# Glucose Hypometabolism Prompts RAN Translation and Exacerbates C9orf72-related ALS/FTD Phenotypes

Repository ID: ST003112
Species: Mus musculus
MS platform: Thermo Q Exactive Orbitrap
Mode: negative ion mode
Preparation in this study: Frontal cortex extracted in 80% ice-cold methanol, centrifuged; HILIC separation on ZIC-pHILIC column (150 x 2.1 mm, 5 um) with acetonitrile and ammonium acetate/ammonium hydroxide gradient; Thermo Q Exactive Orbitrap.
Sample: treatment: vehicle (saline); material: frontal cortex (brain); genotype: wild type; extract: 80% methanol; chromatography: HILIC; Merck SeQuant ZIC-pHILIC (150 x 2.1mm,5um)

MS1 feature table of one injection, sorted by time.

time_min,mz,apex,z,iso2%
8.99,88.012,2.5e4,-,-
8.99,291.027,1.9e4,-,-
9.01,173.093,2.4e5,1,-
9.01,124.986,8.9e4,-,-
9.01,367.101,5.0e4,-,-
9.01,276.036,3.3e4,-,-
9.01,141.011,3.0e4,-,-
9.01,381.067,2.4e4,-,-
9.01,134.865,2.1e4,-,-
9.01,148.040,2.0e4,-,-
9.03,135.971,2.2e5,-,-
9.03,155.046,1.8e5,-,-
9.03,124.986,1.1e5,-,-
9.03,329.018,9.3e4,-,-
9.03,203.067,8.8e4,-,-
9.03,124.984,3.1e4,-,-
9.03,255.096,2.3e4,-,-
9.03,175.072,2.1e4,-,-
9.05,378.930,1.1e5,-,-
9.05,454.911,8.5e4,-,-
9.05,125.028,7.5e4,-,-
9.05,125.900,5.7e4,-,-
9.05,456.908,2.2e4,-,-
9.05,214.833,2.1e4,-,-
9.05,158.989,2.0e4,-,-
9.08,124.995,1.4e5,-,-
9.08,315.039,4.4e4,-,-
9.08,244.067,2.9e4,-,-
9.08,141.023,2.9e4,-,-
9.10,241.093,6.0e4,-,-
9.10,363.023,2.8e4,-,-
9.12,307.070,2.9e5,1,-
9.12,299.955,1.7e5,-,-
9.12,217.048,1.3e5,-,-
9.12,206.994,1.1e5,-,-
9.12,316.034,6.9e4,1,-
9.12,79.957,6.4e4,-,-
9.12,272.972,6.3e4,-,-
9.12,219.045,4.6e4,-,-
9.12,283.035,3.7e4,-,-
9.12,329.066,3.4e4,-,-
9.12,113.061,2.4e4,-,-
9.12,118.969,2.0e4,-,-
9.14,125.991,1.9e5,-,-
9.14,300.953,1.9e5,-,-
9.14,315.003,1.2e5,-,-
9.14,202.969,6.4e4,-,-
9.14,106.981,6.3e4,-,-
9.14,335.065,5.9e4,-,-
9.14,239.040,4.0e4,-,-
9.14,285.046,4.0e4,-,-
9.14,358.923,3.7e4,-,-
9.14,114.031,3.5e4,-,-
9.14,170.833,2.7e4,-,-
9.14,321.043,2.2e4,-,-
9.14,201.088,1.8e4,-,-
9.16,365.075,9.6e4,-,-
9.16,116.972,4.8e4,-,-
9.16,381.009,3.5e4,-,-
9.16,224.803,3.1e4,-,-
9.16,108.996,2.2e4,-,-
9.16,226.801,2.1e4,-,-
9.16,406.902,1.9e4,-,-
9.16,455.911,1.8e4,-,-
9.18,347.076,9.6e4,-,-
9.18,300.961,3.4e4,-,-
9.18,308.984,2.8e4,-,-
9.18,391.021,2.1e4,-,-
9.18,145.087,1.8e4,-,-
9.20,383.114,2.1e5,1,-
9.22,174.077,2.7e4,-,-
9.22,157.025,1.9e4,-,-
9.25,281.099,9.2e4,-,-
9.25,127.076,5.8e4,-,-
9.25,221.078,3.8e4,-,-
9.25,363.093,3.1e4,-,-
9.25,257.055,3.0e4,-,-
9.27,254.961,3.9e4,-,-
9.27,292.050,3.7e4,-,-
9.27,258.921,3.1e4,-,-
9.27,245.043,2.5e4,-,-
9.27,314.929,2.1e4,-,-
9.27,237.950,2.0e4,-,-
9.27,138.031,2.0e4,-,-
9.27,284.268,1.9e4,-,-
9.29,276.931,3.7e4,-,-
9.29,246.981,3.3e4,-,-
9.29,263.012,3.2e4,-,-
9.29,130.957,2.8e4,-,-
9.29,257.140,2.1e4,-,-
9.31,194.906,2.3e5,-,-
9.31,232.925,2.0e5,-,-
9.31,154.947,1.3e5,-,-
9.31,356.703,8.5e4,-,-
9.31,305.023,6.2e4,-,-
9.31,310.902,5.7e4,-,-
9.31,336.898,5.2e4,-,-
9.31,301.870,5.2e4,-,-
9.31,209.934,4.6e4,-,-
9.31,233.924,3.2e4,-,-
9.31,287.912,2.1e4,-,-
9.31,336.979,2.1e4,-,-
9.31,155.009,2.0e4,-,-
9.33,300.921,3.0e5,1,-
9.33,173.957,1.8e5,1,-
9.33,352.707,1.6e5,-,-
9.33,210.931,1.6e5,-,-
9.33,354.704,1.4e5,-,-
9.33,286.912,1.2e5,-,-
9.33,316.739,1.0e5,-,-
9.33,262.769,8.4e4,-,-
9.33,267.072,8.1e4,-,-
9.33,444.643,6.7e4,-,-
9.33,260.772,6.4e4,-,-
9.33,272.883,5.5e4,-,-
9.33,288.909,5.5e4,-,-
9.33,233.978,5.2e4,-,-
9.33,446.640,4.8e4,-,-
9.33,317.948,4.5e4,-,-
9.33,116.929,4.2e4,-,-
9.33,340.924,3.8e4,-,-
9.33,205.083,3.6e4,-,-
9.33,234.921,3.1e4,-,-
9.33,230.103,2.6e4,-,-
9.33,448.639,2.5e4,-,-
9.33,456.825,2.5e4,-,-
9.33,250.986,2.3e4,-,-
9.33,266.764,1.9e4,-,-
9.35,188.905,2.5e5,-,-
9.35,215.837,2.2e5,-,-
9.35,378.847,1.6e5,1,11
9.35,223.020,1.2e5,-,-
9.35,174.955,1.2e5,-,-
9.35,217.836,1.1e5,-,-
9.35,292.946,6.4e4,-,-
9.35,366.989,6.2e4,-,-
9.35,381.031,6.2e4,-,-
9.35,264.766,4.5e4,-,-
9.35,321.080,3.0e4,-,-
9.35,362.969,2.9e4,-,-
9.35,358.700,2.0e4,-,-
9.37,383.047,8.6e4,-,-
9.37,253.093,5.3e4,-,-
9.37,442.962,5.1e4,-,-
9.37,440.947,4.9e4,-,-
9.37,234.976,4.1e4,-,-
9.37,302.867,3.6e4,-,-
9.37,195.906,3.3e4,-,-
9.37,203.023,3.3e4,-,-
9.37,316.916,3.2e4,-,-
9.37,482.915,2.8e4,-,-
9.40,122.025,1.4e5,-,-
9.40,234.999,9.1e4,-,-
9.40,221.066,7.9e4,-,-
9.40,352.105,3.8e4,-,-
9.40,317.002,3.3e4,-,-
9.40,447.971,2.9e4,-,-
9.40,382.995,2.7e4,-,-
9.40,170.082,2.5e4,-,-
9.40,133.052,2.4e4,-,-
9.40,88.988,2.4e4,-,-
9.42,404.938,1.9e5,1,-
9.42,305.081,1.3e5,-,-
9.42,161.009,1.3e5,-,-
9.42,390.981,7.5e4,-,-
9.42,344.039,6.0e4,-,-
9.42,238.050,5.8e4,-,-
9.42,364.985,5.4e4,-,-
9.42,372.970,5.3e4,-,-
9.42,139.007,4.6e4,-,-
9.42,401.057,3.9e4,-,-
9.42,369.994,3.8e4,-,-
9.42,302.000,3.0e4,-,-
9.42,225.030,3.0e4,-,-
9.42,259.130,2.5e4,-,-
9.44,393.080,2.7e5,1,-
9.44,170.997,2.4e5,-,-
9.44,327.012,1.7e5,-,-
9.44,275.054,1.3e5,-,-
9.44,277.051,4.4e4,-,-
9.44,118.023,3.8e4,-,-
9.44,338.004,3.6e4,-,-
9.44,243.027,2.6e4,-,-
9.44,223.039,2.5e4,-,-
9.44,213.026,2.3e4,-,-
9.44,210.034,2.3e4,-,-
9.44,165.030,2.2e4,-,-
9.44,128.010,2.0e4,-,-
9.46,217.083,2.3e5,-,-
9.46,306.968,2.1e5,-,-
9.46,149.045,1.9e5,-,-
9.46,164.039,1.6e5,-,-
9.46,398.120,1.2e5,-,-
9.46,302.073,9.0e4,-,-
9.46,253.009,6.2e4,-,-
9.46,410.099,6.1e4,-,-
9.46,236.953,3.2e4,-,-
9.46,279.099,2.7e4,-,-
9.46,126.056,2.3e4,-,-
9.46,158.127,2.2e4,-,-
